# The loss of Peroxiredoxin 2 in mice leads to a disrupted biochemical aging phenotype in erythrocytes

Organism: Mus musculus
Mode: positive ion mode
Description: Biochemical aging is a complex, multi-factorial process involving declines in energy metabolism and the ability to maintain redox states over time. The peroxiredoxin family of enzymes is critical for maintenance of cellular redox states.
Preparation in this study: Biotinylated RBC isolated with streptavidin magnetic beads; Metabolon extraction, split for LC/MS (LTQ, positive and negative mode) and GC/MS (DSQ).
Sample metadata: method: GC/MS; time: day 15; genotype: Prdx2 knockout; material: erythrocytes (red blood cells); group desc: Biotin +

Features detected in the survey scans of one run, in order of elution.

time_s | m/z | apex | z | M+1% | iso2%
246 | 71.1 | 3.3e5 | - | - | -
246 | 135.1 | 2.8e5 | - | - | -
246 | 178.1 | 2.5e5 | 1 | 19 | 7
246 | 103.1 | 2.3e5 | - | - | -
246 | 189.1 | 2.2e5 | - | - | -
246 | 70.0 | 2.1e5 | - | - | -
246 | 119.0 | 2.1e5 | - | - | -
246 | 265.2 | 2.1e5 | - | - | -
246 | 130.5 | 2.0e5 | - | - | -
246 | 196.0 | 1.8e5 | - | - | -
246 | 316.2 | 1.6e5 | 1 | 36 | -
246 | 144.2 | 1.5e5 | - | - | -
246 | 205.3 | 1.5e5 | - | - | -
246 | 137.2 | 1.5e5 | 1 | 16 | 25
246 | 143.1 | 1.4e5 | - | - | -
246 | 159.1 | 1.4e5 | - | - | -
246 | 87.0 | 1.4e5 | - | - | -
246 | 116.0 | 1.4e5 | - | - | -
246 | 129.1 | 1.1e5 | - | - | -
246 | 85.2 | 1.1e5 | - | - | -
246 | 61.1 | 1.1e5 | - | - | -
246 | 204.9 | 9.9e4 | - | - | -
246 | 63.0 | 9.8e4 | - | - | -
246 | 60.1 | 9.4e4 | - | - | -
246 | 118.0 | 9.2e4 | - | - | -
246 | 99.2 | 1.5e5 | - | - | -
246 | 206.2 | 9.8e4 | - | - | -
246 | 136.0 | 7.1e4 | - | - | -
246 | 120.1 | 1.5e5 | - | - | -
248 | 96.1 | 8.0e4 | - | - | -
249 | 59.1 | 1.7e5 | - | - | -
250 | 295.2 | 1.5e5 | 1 | 17 | 27
250 | 206.1 | 1.5e5 | - | - | -
250 | 191.0 | 1.4e5 | - | - | -
250 | 191.3 | 1.3e5 | - | - | -
251 | 146.5 | 2.2e5 | - | - | -
252 | 116.0 | 7.1e4 | - | - | -
252 | 225.2 | 8.4e4 | - | - | -
252 | 105.1 | 7.7e4 | - | - | -
253 | 318.1 | 2.3e5 | - | - | -
253 | 206.6 | 2.2e5 | - | - | -
253 | 145.3 | 7.2e4 | - | - | -
254 | 115.1 | 1.8e5 | - | - | -
254 | 131.0 | 1.2e5 | - | - | -
254 | 56.1 | 1.2e5 | - | - | -
255 | 52.1 | 8.1e4 | - | - | -
255 | 206.3 | 8.4e4 | - | - | -
255 | 117.3 | 7.4e4 | - | - | -
256 | 70.7 | 7.8e4 | - | - | -
258 | 146.0 | 7.5e4 | - | - | -
258 | 281.1 | 1.8e5 | - | - | -
259 | 57.1 | 1.8e5 | - | - | -
259 | 116.0 | 8.2e4 | - | - | -
259 | 170.2 | 7.8e4 | - | - | -
260 | 206.3 | 2.0e5 | - | - | -
260 | 295.2 | 1.2e5 | - | - | -
260 | 204.4 | 7.3e4 | - | - | -
260 | 267.1 | 7.4e4 | - | - | -
261 | 96.2 | 7.6e4 | - | - | -
261 | 100.2 | 1.2e5 | - | - | -
262 | 150.0 | 1.4e5 | - | - | -
262 | 187.0 | 8.7e4 | - | - | -
262 | 169.7 | 7.7e4 | - | - | -
262 | 61.1 | 3.3e5 | 1 | 6 | 19
262 | 115.1 | 3.2e5 | - | - | -
262 | 189.2 | 3.1e5 | - | - | -
262 | 52.1 | 3.0e5 | - | - | -
262 | 101.1 | 2.7e5 | - | - | -
262 | 87.1 | 2.6e5 | - | - | -
262 | 193.1 | 2.4e5 | 1 | 22 | -
262 | 102.1 | 2.1e5 | - | - | -
262 | 57.1 | 2.1e5 | - | - | -
262 | 103.0 | 2.1e5 | - | - | -
262 | 70.1 | 2.1e5 | - | - | -
262 | 56.1 | 2.0e5 | - | - | -
262 | 129.1 | 1.5e5 | - | - | -
262 | 53.1 | 1.5e5 | - | - | -
262 | 144.4 | 1.5e5 | - | - | -
262 | 51.2 | 1.3e5 | - | - | -
262 | 203.1 | 9.8e4 | - | - | -
262 | 105.1 | 8.2e4 | - | - | -
263 | 67.0 | 2.4e5 | - | - | -
263 | 132.1 | 2.4e5 | - | - | -
263 | 60.1 | 1.5e5 | - | - | -
263 | 144.1 | 1.1e5 | - | - | -
263 | 113.3 | 8.2e4 | - | - | -
266 | 221.1 | 2.8e5 | - | - | -
266 | 145.9 | 7.0e4 | - | - | -
267 | 206.7 | 2.2e5 | - | - | -
267 | 170.1 | 1.2e5 | - | - | -
268 | 146.0 | 2.5e5 | - | - | -
268 | 131.1 | 1.4e5 | - | - | -
268 | 68.1 | 7.8e4 | - | - | -
269 | 102.2 | 3.3e5 | - | - | -
269 | 70.1 | 2.7e5 | - | - | -
269 | 191.2 | 2.0e5 | - | - | -
269 | 189.2 | 1.9e5 | - | - | -
269 | 177.3 | 1.5e5 | - | - | -
269 | 57.1 | 1.5e5 | - | - | -
269 | 107.1 | 1.3e5 | - | - | -
